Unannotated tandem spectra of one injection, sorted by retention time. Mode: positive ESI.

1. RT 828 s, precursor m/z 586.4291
mz[149.060]=88
mz[163.075]=73
mz[181.050]=264
mz[181.084]=52
mz[191.066]=57
mz[193.048]=157
mz[207.064]=86
mz[209.079]=158
mz[211.060]=299
mz[213.074]=549
mz[229.069]=363
mz[235.059]=70
mz[253.070]=999
mz[254.072]=183
mz[267.120]=92
mz[269.137]=245
mz[285.132]=377
mz[286.137]=53
mz[309.132]=582
mz[310.137]=109
mz[341.193]=97
mz[383.205]=383
mz[384.206]=88
mz[397.259]=329
mz[398.260]=84
mz[399.273]=183
mz[439.267]=189
mz[440.271]=57

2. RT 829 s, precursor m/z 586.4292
mz[149.060]=69
mz[163.076]=75
mz[181.048]=277
mz[193.048]=116
mz[207.065]=79
mz[209.081]=190
mz[211.059]=312
mz[213.074]=544
mz[229.069]=307
mz[235.057]=72
mz[253.070]=999
mz[254.072]=145
mz[267.121]=94
mz[269.134]=155
mz[285.131]=628
mz[286.135]=95
mz[309.131]=671
mz[310.136]=109
mz[341.193]=65
mz[383.204]=365
mz[384.208]=84
mz[397.257]=221
mz[398.263]=84
mz[399.275]=104
mz[439.269]=274
mz[440.267]=54
mz[455.338]=53
mz[495.331]=69

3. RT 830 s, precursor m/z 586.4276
mz[165.055]=73
mz[181.047]=179
mz[193.048]=227
mz[207.064]=92
mz[209.080]=126
mz[211.059]=340
mz[213.074]=821
mz[214.077]=63
mz[229.070]=203
mz[235.058]=63
mz[253.069]=999
mz[254.073]=120
mz[267.121]=129
mz[269.138]=123
mz[285.131]=919
mz[286.134]=141
mz[309.132]=645
mz[310.137]=94
mz[325.200]=78
mz[383.206]=411
mz[384.205]=64
mz[397.258]=224
mz[399.271]=168
mz[439.269]=241
mz[440.271]=91
mz[441.294]=73
mz[455.332]=113
mz[509.381]=55

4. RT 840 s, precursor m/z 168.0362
mz[107.099]=115
mz[109.002]=66
mz[109.078]=178
mz[124.084]=42
mz[125.084]=248
mz[126.065]=88
mz[126.083]=70
mz[149.075]=58
mz[150.065]=104
mz[150.094]=89
mz[151.010]=999
mz[151.098]=111
mz[168.037]=666

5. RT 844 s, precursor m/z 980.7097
mz[261.220]=49
mz[782.643]=283
mz[783.644]=118
mz[784.641]=82
mz[800.653]=999
mz[801.658]=515
mz[802.652]=360
mz[803.654]=100
mz[962.701]=66

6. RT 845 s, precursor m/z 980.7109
mz[261.221]=40
mz[782.642]=269
mz[783.646]=125
mz[784.641]=72
mz[800.653]=999
mz[801.655]=564
mz[802.651]=361
mz[803.652]=93
mz[962.710]=83

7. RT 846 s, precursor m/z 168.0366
mz[82.029]=182
mz[95.085]=50
mz[109.060]=96
mz[109.075]=130
mz[123.070]=130
mz[124.088]=180
mz[125.073]=180
mz[126.074]=107
mz[150.079]=102
mz[151.013]=999
mz[151.040]=82
mz[151.074]=100
mz[151.099]=77
mz[152.014]=71
mz[168.037]=728

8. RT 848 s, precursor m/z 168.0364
mz[90.069]=97
mz[109.033]=226
mz[109.077]=232
mz[110.075]=110
mz[125.093]=200
mz[126.069]=199
mz[126.081]=199
mz[127.073]=59
mz[127.091]=131
mz[140.080]=66
mz[141.060]=90
mz[150.062]=109
mz[151.014]=999
mz[151.093]=441
mz[151.118]=234
mz[151.953]=103
mz[152.080]=103
mz[168.040]=469

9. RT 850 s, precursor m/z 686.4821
mz[205.084]=101
mz[223.097]=62
mz[233.079]=76
mz[251.091]=999
mz[252.094]=162
mz[269.101]=510
mz[270.103]=82
mz[307.152]=42
mz[308.149]=131
mz[309.151]=88
mz[311.119]=72
mz[325.164]=917
mz[326.168]=163
mz[367.174]=71
mz[381.225]=146
mz[385.186]=81
mz[437.289]=228
mz[497.312]=157
mz[498.322]=48
mz[609.433]=49

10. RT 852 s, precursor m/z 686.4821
mz[205.085]=92
mz[223.096]=48
mz[233.080]=77
mz[251.091]=999
mz[252.093]=151
mz[269.101]=478
mz[270.105]=43
mz[308.148]=193
mz[309.152]=104
mz[311.111]=117
mz[325.164]=717
mz[326.167]=144
mz[327.169]=42
mz[364.209]=43
mz[365.219]=43
mz[367.173]=123
mz[381.226]=194
mz[382.234]=54
mz[385.183]=103
mz[437.290]=231
mz[438.291]=73
mz[497.310]=250
mz[498.310]=86
mz[609.431]=112

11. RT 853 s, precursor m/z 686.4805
mz[205.084]=65
mz[223.097]=42
mz[233.082]=45
mz[251.090]=999
mz[252.096]=119
mz[269.101]=446
mz[307.151]=44
mz[308.149]=153
mz[309.150]=100
mz[311.111]=142
mz[325.163]=778
mz[326.166]=144
mz[364.211]=46
mz[365.210]=40
mz[367.173]=155
mz[381.226]=205
mz[382.226]=88
mz[385.185]=106
mz[437.290]=208
mz[438.289]=64
mz[497.310]=249
mz[498.315]=54
mz[609.436]=114

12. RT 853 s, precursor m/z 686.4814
mz[205.086]=76
mz[233.080]=65
mz[251.091]=999
mz[252.093]=177
mz[269.101]=390
mz[308.148]=218
mz[309.148]=112
mz[311.110]=113
mz[325.163]=872
mz[326.167]=148
mz[364.206]=51
mz[367.174]=248
mz[381.225]=254
mz[382.229]=49
mz[385.184]=107
mz[437.290]=187
mz[438.294]=63
mz[494.347]=49
mz[495.355]=50
mz[497.312]=285
mz[498.311]=65
mz[609.437]=96
mz[610.441]=48

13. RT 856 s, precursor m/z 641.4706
mz[85.098]=166
mz[100.952]=238
mz[105.070]=212
mz[133.085]=180
mz[141.088]=177
mz[141.119]=177
mz[163.174]=163
mz[168.035]=930
mz[169.017]=157
mz[178.173]=166
mz[215.126]=218
mz[225.077]=249
mz[235.165]=206
mz[252.147]=209
mz[261.102]=177
mz[269.096]=157
mz[280.143]=349
mz[289.104]=192
mz[307.115]=999
mz[381.191]=395
mz[459.387]=235
mz[493.317]=198
mz[495.336]=352
mz[540.219]=169
mz[561.389]=169
mz[622.516]=166
mz[624.332]=195
mz[641.472]=229

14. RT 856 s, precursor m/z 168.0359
mz[92.016]=62
mz[110.094]=76
mz[111.079]=78
mz[124.075]=116
mz[125.078]=89
mz[125.094]=127
mz[126.065]=46
mz[126.089]=50
mz[127.060]=72
mz[150.108]=58
mz[151.011]=999
mz[151.096]=64
mz[168.036]=508

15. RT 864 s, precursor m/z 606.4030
mz[161.059]=41
mz[179.066]=24
mz[189.055]=24
mz[207.065]=31
mz[225.075]=175
mz[226.076]=29
mz[227.083]=15
mz[233.127]=34
mz[251.134]=17
mz[281.134]=27
mz[299.156]=15
mz[363.265]=55
mz[364.262]=16
mz[441.371]=24
mz[493.276]=24
mz[493.314]=16
mz[493.399]=31
mz[494.289]=14
mz[545.378]=59
mz[546.385]=29
mz[577.456]=39
mz[606.406]=999

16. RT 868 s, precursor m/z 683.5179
mz[251.089]=69
mz[269.100]=63
mz[290.137]=57
mz[306.133]=49
mz[308.149]=999
mz[309.152]=186
mz[325.162]=94
mz[326.157]=62
mz[364.210]=239
mz[365.215]=65
mz[382.222]=267
mz[383.223]=69
mz[494.348]=224
mz[495.348]=77
mz[606.474]=47

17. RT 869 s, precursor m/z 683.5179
mz[244.131]=42
mz[251.090]=105
mz[290.137]=67
mz[306.132]=65
mz[308.148]=999
mz[309.152]=172
mz[325.163]=86
mz[326.159]=81
mz[364.210]=227
mz[365.215]=43
mz[382.221]=264
mz[383.227]=59
mz[494.348]=244
mz[495.351]=71
mz[606.470]=41

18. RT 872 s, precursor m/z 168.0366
mz[76.981]=114
mz[82.030]=145
mz[86.888]=94
mz[89.064]=98
mz[89.115]=90
mz[107.066]=80
mz[109.075]=75
mz[112.038]=81
mz[114.065]=77
mz[123.081]=82
mz[124.087]=206
mz[125.088]=254
mz[126.063]=170
mz[126.110]=90
mz[127.069]=84
mz[133.097]=77
mz[146.028]=77
mz[150.064]=237
mz[150.104]=118
mz[151.011]=999
mz[151.093]=581
mz[152.017]=165
mz[152.095]=62
mz[168.039]=304

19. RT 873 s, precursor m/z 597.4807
mz[179.071]=66
mz[190.122]=49
mz[192.137]=83
mz[207.064]=144
mz[225.076]=822
mz[236.125]=52
mz[243.085]=73
mz[262.105]=174
mz[263.114]=48
mz[264.122]=999
mz[265.125]=142
mz[280.118]=74
mz[281.136]=202
mz[282.133]=291
mz[283.139]=42
mz[299.148]=144
mz[336.178]=52
mz[337.199]=70
mz[338.195]=407
mz[339.199]=78
mz[411.273]=203

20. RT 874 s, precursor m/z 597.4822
mz[192.138]=101
mz[207.064]=85
mz[225.075]=523
mz[236.128]=48
mz[243.088]=48
mz[262.107]=180
mz[263.110]=42
mz[264.122]=999
mz[265.125]=169
mz[280.118]=86
mz[281.137]=124
mz[282.132]=354
mz[283.136]=63
mz[299.147]=106
mz[336.181]=72
mz[337.195]=61
mz[338.195]=463
mz[339.198]=98
mz[411.274]=139

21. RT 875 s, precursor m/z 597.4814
mz[190.122]=44
mz[192.138]=100
mz[225.075]=190
mz[236.128]=41
mz[262.107]=111
mz[264.122]=999
mz[265.125]=146
mz[280.118]=40
mz[281.138]=65
mz[282.133]=314
mz[283.135]=51
mz[336.179]=52
mz[337.191]=45
mz[338.195]=355
mz[339.197]=65
mz[411.273]=48

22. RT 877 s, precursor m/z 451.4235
mz[85.104]=71
mz[95.085]=64
mz[99.046]=70
mz[109.100]=99
mz[111.119]=145
mz[149.019]=122
mz[155.107]=151
mz[156.060]=66
mz[170.110]=60
mz[177.052]=201
mz[187.115]=128
mz[197.153]=68
mz[209.136]=70
mz[235.207]=68
mz[235.239]=114
mz[249.224]=63
mz[281.863]=67
mz[307.258]=62
mz[375.355]=198
mz[382.832]=84
mz[391.287]=137
mz[393.369]=999
mz[394.377]=129
mz[413.269]=279
mz[416.314]=68
mz[417.792]=62
mz[429.994]=77
mz[449.359]=66

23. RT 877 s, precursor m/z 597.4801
mz[190.122]=56
mz[192.138]=87
mz[207.064]=51
mz[225.074]=236
mz[262.106]=104
mz[264.121]=999
mz[265.125]=145
mz[280.115]=44
mz[281.134]=81
mz[282.132]=343
mz[283.134]=55
mz[336.177]=49
mz[337.199]=70
mz[338.195]=439
mz[339.197]=77
mz[411.271]=45

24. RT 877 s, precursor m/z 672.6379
mz[98.058]=6
mz[129.137]=12
mz[182.079]=11
mz[242.282]=9
mz[256.157]=10
mz[284.139]=10
mz[284.182]=5
mz[312.141]=6
mz[322.313]=25
mz[368.201]=7
mz[368.283]=6
mz[386.215]=5
mz[498.342]=7
mz[610.472]=91
mz[611.467]=52
mz[612.471]=15
mz[655.620]=31
mz[656.617]=19
mz[672.639]=999

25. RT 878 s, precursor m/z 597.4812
mz[190.122]=57
mz[192.136]=122
mz[225.074]=107
mz[262.106]=210
mz[263.108]=42
mz[264.122]=999
mz[265.124]=179
mz[280.117]=117
mz[281.127]=56
mz[282.132]=406
mz[283.134]=61
mz[336.178]=79
mz[337.197]=50
mz[338.194]=328
mz[339.197]=68

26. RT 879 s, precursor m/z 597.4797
mz[190.121]=51
mz[192.137]=98
mz[225.073]=57
mz[236.128]=48
mz[262.106]=231
mz[263.109]=62
mz[264.122]=999
mz[265.124]=174
mz[280.118]=128
mz[281.127]=60
mz[282.132]=450
mz[283.135]=57
mz[336.179]=90
mz[337.189]=55
mz[338.195]=332
mz[339.201]=58
mz[394.259]=55
mz[448.301]=47

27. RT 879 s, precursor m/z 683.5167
mz[262.143]=49
mz[290.139]=52
mz[306.133]=89
mz[308.148]=999
mz[309.151]=199
mz[326.159]=92
mz[364.212]=248
mz[365.213]=44
mz[382.224]=67
mz[494.346]=229
mz[495.352]=56
mz[550.411]=52

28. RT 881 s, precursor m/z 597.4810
mz[190.124]=45
mz[192.137]=90
mz[262.106]=207
mz[263.110]=41
mz[264.122]=999
mz[265.125]=162
mz[280.117]=112
mz[281.126]=52
mz[282.133]=415
mz[283.136]=51
mz[336.180]=78
mz[338.195]=255
mz[339.197]=54

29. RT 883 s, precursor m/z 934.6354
mz[219.173]=72
mz[259.168]=202
mz[260.172]=48
mz[415.174]=157
mz[471.238]=233
mz[472.241]=56
mz[527.302]=470
mz[528.304]=158
mz[581.239]=160
mz[582.241]=52
mz[583.363]=113
mz[619.294]=42
mz[637.302]=334
mz[638.306]=125
mz[639.425]=89
mz[675.354]=97
mz[693.364]=555
mz[694.367]=241
mz[695.371]=42
mz[731.416]=149
mz[732.420]=61
mz[749.427]=830
mz[750.429]=382
mz[751.432]=95
mz[805.489]=257
mz[806.491]=124
mz[861.550]=80
mz[934.641]=999

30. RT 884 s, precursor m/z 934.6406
mz[219.174]=47
mz[259.168]=51
mz[415.176]=109
mz[471.238]=147
mz[472.242]=41
mz[527.302]=390
mz[528.304]=101
mz[581.239]=109
mz[583.363]=86
mz[637.303]=306
mz[638.305]=101
mz[639.426]=77
mz[675.353]=76
mz[693.366]=646
mz[694.368]=190
mz[695.370]=44
mz[731.416]=130
mz[732.419]=59
mz[749.430]=999
mz[750.431]=350
mz[751.432]=72
mz[805.490]=221
mz[806.492]=96
mz[861.550]=58
mz[934.643]=666

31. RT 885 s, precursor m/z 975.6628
mz[124.085]=6
mz[137.095]=5
mz[205.119]=27
mz[206.120]=7
mz[219.170]=8
mz[259.169]=7
mz[261.183]=6
mz[458.182]=8
mz[459.191]=9
mz[471.231]=8
mz[527.295]=7
mz[581.227]=8
mz[637.297]=8
mz[662.325]=5
mz[693.372]=9
mz[719.358]=9
mz[796.665]=6
mz[797.668]=10
mz[805.504]=6
mz[814.668]=109
mz[815.665]=30
mz[816.662]=20
mz[975.662]=999

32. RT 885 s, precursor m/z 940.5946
mz[416.180]=92
mz[417.178]=127
mz[472.242]=155
mz[473.244]=222
mz[474.246]=98
mz[528.303]=310
mz[529.310]=376
mz[530.312]=283
mz[583.245]=164
mz[584.244]=101
mz[638.306]=140
mz[639.310]=227
mz[640.308]=216
mz[694.366]=143
mz[695.370]=383
mz[696.373]=471
mz[697.380]=155
mz[733.422]=92
mz[734.426]=163
mz[750.427]=123
mz[751.432]=479
mz[752.437]=798
mz[753.438]=294
mz[807.490]=111
mz[808.499]=226
mz[937.649]=999
mz[938.650]=558
mz[940.597]=708

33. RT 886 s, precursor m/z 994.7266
mz[261.221]=94
mz[278.247]=77
mz[279.231]=43
mz[796.659]=321
mz[797.661]=168
mz[798.656]=99
mz[814.669]=999
mz[815.672]=523
mz[816.669]=353
mz[817.665]=102
mz[976.724]=46

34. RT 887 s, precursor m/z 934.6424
mz[415.175]=85
mz[471.239]=139
mz[527.302]=377
mz[528.304]=97
mz[581.240]=115
mz[583.365]=87
mz[637.303]=287
mz[638.306]=99
mz[639.427]=74
mz[675.354]=72
mz[693.367]=632
mz[694.369]=185
mz[695.371]=42
mz[731.416]=127
mz[732.420]=54
mz[749.429]=999
mz[750.432]=316
mz[751.434]=67
mz[805.492]=207
mz[806.494]=90
mz[861.553]=55
mz[934.644]=707

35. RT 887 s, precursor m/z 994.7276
mz[261.220]=66
mz[278.246]=45
mz[796.658]=285
mz[797.661]=154
mz[798.660]=99
mz[814.670]=999
mz[815.673]=536
mz[816.669]=344
mz[817.671]=95
mz[976.721]=55

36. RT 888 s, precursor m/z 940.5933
mz[416.176]=21
mz[472.239]=48
mz[473.242]=38
mz[474.247]=21
mz[528.300]=84
mz[529.307]=62
mz[530.303]=47
mz[531.305]=19
mz[583.251]=19
mz[584.238]=28
mz[585.368]=21
mz[638.303]=29
mz[639.310]=48
mz[640.305]=28
mz[678.376]=25
mz[695.374]=51
mz[696.373]=99
mz[697.378]=21
mz[734.421]=25
mz[750.426]=20
mz[751.436]=115
mz[752.432]=150
mz[753.439]=56
mz[808.496]=44
mz[809.504]=25
mz[937.649]=227
mz[938.653]=118
mz[940.598]=999

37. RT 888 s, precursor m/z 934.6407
mz[219.173]=47
mz[415.175]=110
mz[471.238]=203
mz[472.241]=49
mz[527.301]=414
mz[528.304]=124
mz[581.238]=134
mz[582.243]=44
mz[583.364]=105
mz[619.291]=40
mz[637.302]=299
mz[638.305]=110
mz[639.426]=86
mz[675.353]=75
mz[693.365]=485
mz[694.368]=201
mz[695.370]=41
mz[731.417]=141
mz[732.419]=59
mz[749.428]=725
mz[750.431]=336
mz[751.434]=76
mz[787.481]=34
mz[805.490]=224
mz[806.493]=113
mz[861.550]=61
mz[862.553]=32
mz[934.643]=999

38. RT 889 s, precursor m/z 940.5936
mz[472.243]=14
mz[473.241]=10
mz[474.249]=10
mz[528.307]=26
mz[529.307]=27
mz[530.301]=9
mz[584.381]=8
mz[639.308]=14
mz[640.299]=16
mz[695.365]=16
mz[696.380]=8
mz[734.413]=8
mz[750.415]=9
mz[751.431]=32
mz[752.432]=48
mz[753.434]=16
mz[758.665]=12
mz[776.675]=9
mz[808.507]=16
mz[864.547]=9
mz[937.651]=74
mz[938.663]=45
mz[940.600]=999

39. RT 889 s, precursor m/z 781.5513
mz[318.169]=49
mz[346.164]=473
mz[347.165]=91
mz[364.176]=473
mz[365.181]=107
mz[402.227]=47
mz[406.188]=46
mz[420.237]=999
mz[421.241]=261
mz[476.296]=47
mz[477.303]=44
mz[480.255]=72
mz[532.363]=172
mz[533.365]=56
mz[592.382]=165
mz[593.385]=73
mz[704.510]=89
mz[705.536]=82
mz[765.556]=55
mz[781.552]=110

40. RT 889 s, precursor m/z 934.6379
mz[219.173]=62
mz[259.169]=58
mz[415.175]=112
mz[471.240]=212
mz[472.243]=53
mz[527.300]=478
mz[528.304]=147
mz[581.237]=124
mz[582.240]=42
mz[583.364]=120
mz[637.301]=331
mz[638.303]=112
mz[639.424]=83
mz[675.355]=64
mz[693.362]=560
mz[694.367]=222
mz[695.373]=49
mz[731.416]=151
mz[732.420]=57
mz[749.427]=900
mz[750.429]=408
mz[751.435]=98
mz[787.482]=42
mz[805.488]=266
mz[806.492]=129
mz[861.549]=64
mz[862.555]=45
mz[934.642]=999

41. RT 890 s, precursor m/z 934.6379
mz[219.171]=60
mz[259.167]=221
mz[260.175]=62
mz[415.173]=129
mz[471.239]=225
mz[472.237]=47
mz[527.301]=449
mz[528.307]=198
mz[529.307]=36
mz[581.235]=148
mz[583.367]=83
mz[637.299]=219
mz[638.311]=119
mz[639.424]=113
mz[675.348]=41
mz[693.364]=498
mz[694.369]=223
mz[731.411]=102
mz[749.427]=827
mz[750.430]=399
mz[751.430]=81
mz[787.502]=36
mz[788.473]=35
mz[805.490]=215
mz[806.498]=131
mz[861.542]=74
mz[862.550]=79
mz[934.637]=999

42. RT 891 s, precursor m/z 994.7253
mz[261.222]=63
mz[278.245]=48
mz[796.659]=227
mz[797.661]=108
mz[798.663]=69
mz[814.668]=999
mz[815.670]=539
mz[816.667]=343
mz[817.666]=106

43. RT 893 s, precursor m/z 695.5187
mz[211.041]=46
mz[274.142]=48
mz[302.137]=63
mz[320.149]=999
mz[321.151]=190
mz[338.158]=91
mz[376.211]=280
mz[377.215]=60
mz[394.221]=358
mz[395.225]=87
mz[506.347]=272
mz[507.352]=93
mz[618.472]=51

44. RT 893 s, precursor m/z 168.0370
mz[108.051]=48
mz[109.002]=77
mz[110.061]=74
mz[110.079]=82
mz[123.087]=58
mz[125.091]=370
mz[126.062]=62
mz[126.089]=89
mz[131.998]=70
mz[149.075]=55
mz[150.064]=177
mz[151.010]=999
mz[151.030]=63
mz[151.047]=89
mz[151.089]=215
mz[152.023]=118
mz[152.051]=63
mz[168.037]=448

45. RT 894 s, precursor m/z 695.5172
mz[302.135]=56
mz[320.149]=999
mz[321.151]=221
mz[338.156]=75
mz[376.210]=221
mz[377.214]=43
mz[394.221]=284
mz[395.224]=76
mz[506.346]=247
mz[507.348]=83

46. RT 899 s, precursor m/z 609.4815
mz[121.064]=45
mz[174.127]=44
mz[177.127]=44
mz[204.138]=319
mz[205.142]=67
mz[276.122]=999
mz[277.124]=182
mz[294.133]=380
mz[295.133]=66
mz[350.195]=582
mz[351.200]=144
mz[462.316]=54

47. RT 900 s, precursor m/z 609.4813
mz[174.128]=71
mz[202.121]=50
mz[204.138]=380
mz[250.139]=43
mz[276.122]=999
mz[277.125]=193
mz[294.133]=414
mz[295.135]=79
mz[350.196]=562
mz[351.200]=125
mz[462.322]=46

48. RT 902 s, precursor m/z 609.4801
mz[121.065]=56
mz[174.130]=46
mz[202.121]=42
mz[204.137]=353
mz[205.139]=52
mz[276.122]=999
mz[277.125]=160
mz[294.132]=417
mz[295.135]=84
mz[350.195]=468
mz[351.198]=94

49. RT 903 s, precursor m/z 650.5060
mz[111.116]=45
mz[151.012]=156
mz[167.041]=170
mz[168.036]=999
mz[169.040]=75
mz[175.133]=79
mz[190.023]=41
mz[221.050]=57
mz[294.127]=82
mz[323.297]=118
mz[589.420]=64
mz[648.478]=69

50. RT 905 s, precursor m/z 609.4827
mz[174.128]=52
mz[202.122]=41
mz[204.137]=316
mz[205.141]=45
mz[276.123]=999
mz[277.125]=164
mz[294.133]=456
mz[295.136]=72
mz[350.196]=334
mz[351.199]=78

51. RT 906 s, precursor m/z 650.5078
mz[89.063]=101
mz[151.009]=136
mz[153.052]=60
mz[162.031]=119
mz[163.088]=60
mz[164.077]=61
mz[166.059]=70
mz[167.106]=72
mz[168.038]=999
mz[169.023]=78
mz[174.042]=62
mz[175.127]=67
mz[181.069]=60
mz[208.088]=83
mz[221.133]=67
mz[274.204]=77
mz[277.148]=68
mz[279.187]=61
mz[294.129]=180
mz[299.272]=64
mz[323.293]=95
mz[427.395]=70
mz[449.374]=73
mz[477.134]=71
mz[517.302]=72
mz[517.863]=69
mz[648.447]=89
mz[650.513]=223

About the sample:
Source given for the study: eudicotyledons
Mass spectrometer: Maxis II q-TOF
Preparation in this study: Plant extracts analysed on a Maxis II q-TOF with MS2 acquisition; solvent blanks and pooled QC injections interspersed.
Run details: material: main branch
Title: Various plant parts
Repository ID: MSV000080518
